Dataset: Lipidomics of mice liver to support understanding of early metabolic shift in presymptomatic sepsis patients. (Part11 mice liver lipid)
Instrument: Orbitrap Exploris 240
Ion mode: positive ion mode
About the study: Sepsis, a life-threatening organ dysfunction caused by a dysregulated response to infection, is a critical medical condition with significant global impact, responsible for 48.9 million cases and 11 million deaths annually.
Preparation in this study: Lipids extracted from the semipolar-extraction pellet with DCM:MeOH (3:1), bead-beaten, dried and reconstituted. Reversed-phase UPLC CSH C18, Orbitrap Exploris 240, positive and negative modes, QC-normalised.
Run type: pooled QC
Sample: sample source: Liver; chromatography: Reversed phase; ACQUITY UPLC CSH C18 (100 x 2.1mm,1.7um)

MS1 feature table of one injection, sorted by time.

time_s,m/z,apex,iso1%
261,764.106,4.3e5,-
261,712.113,4.2e5,-
261,787.200,4.1e5,-
261,850.179,1.6e6,78
261,878.211,6.0e5,88
261,864.195,6.0e5,84
262,714.250,2.5e6,65
262,429.089,1.2e6,-
262,430.089,5.8e5,-
262,313.114,4.7e5,-
262,711.113,4.3e5,-
263,804.227,4.8e6,70
263,778.195,4.6e5,85
263,727.143,4.6e6,68
263,818.242,3.2e6,-
263,819.243,2.7e6,-
263,767.135,2.6e6,53
263,852.230,2.3e6,77
263,788.196,1.8e6,79
263,821.241,1.0e6,56
263,776.195,7.4e5,-
263,503.887,6.8e5,83
264,707.169,1.4e6,-
264,745.154,1.2e6,-
264,746.154,9.7e5,69
264,709.167,7.8e5,-
264,837.253,4.8e5,66
264,282.905,4.0e5,-
265,758.276,3.2e6,64
265,732.244,2.2e6,-
265,780.190,2.1e6,56
265,836.254,5.5e5,-
265,577.127,4.9e5,-
265,632.223,4.8e5,49
265,214.918,3.5e5,-
265,788.542,6.3e5,58
267,355.070,2.4e6,31
267,535.170,1.8e6,41
267,223.059,5.8e5,-
267,580.228,4.0e6,54
267,972.163,3.4e6,95
267,239.095,2.0e6,-
267,221.084,1.6e6,-
267,1028.227,1.2e6,97
267,223.067,7.8e5,-
267,926.248,6.7e5,82
267,578.213,5.8e5,-
268,431.068,1.2e6,41
268,573.125,5.3e5,45
268,594.244,3.7e5,-
269,422.399,5.5e5,-
269,506.087,4.5e5,-
269,801.552,4.2e6,52
269,620.491,4.2e5,-
270,822.481,3.4e6,55
270,829.584,1.5e6,54
271,714.249,1.4e6,59
271,843.601,4.7e5,73
272,751.618,1.1e6,60
272,852.554,3.8e5,-
273,299.062,3.6e6,23
273,654.210,2.0e6,54
273,376.313,1.2e6,64
273,638.179,9.6e5,51
273,356.071,8.9e5,-
273,281.052,7.9e5,-
273,1000.195,7.6e5,71
273,225.043,6.3e5,-
273,836.958,5.0e5,-
273,823.606,4.5e5,-
273,297.082,3.0e6,17
273,613.111,1.9e6,-
273,836.200,1.4e6,79
273,203.086,1.0e6,-
273,373.081,7.6e5,-
273,285.010,4.6e5,-
273,268.978,4.4e5,-
273,649.125,3.8e5,-
274,633.092,8.0e5,60
274,357.068,4.6e5,-
274,626.180,8.9e5,51
274,778.539,4.9e5,-
274,897.166,4.2e5,-
275,834.273,6.8e5,66
275,800.141,5.4e5,-
275,896.166,4.3e5,-
275,898.165,4.3e5,53
276,554.442,1.6e6,49
276,778.210,1.1e6,76
276,806.242,2.1e6,73
276,656.226,5.2e5,57
277,743.174,2.3e6,64
277,783.167,1.5e6,73
277,490.233,1.1e6,44
277,653.124,1.1e6,65
277,799.140,7.9e5,-
277,820.259,6.4e5,82
277,801.139,4.8e5,42
280,926.249,8.3e5,74
280,760.202,5.9e5,-
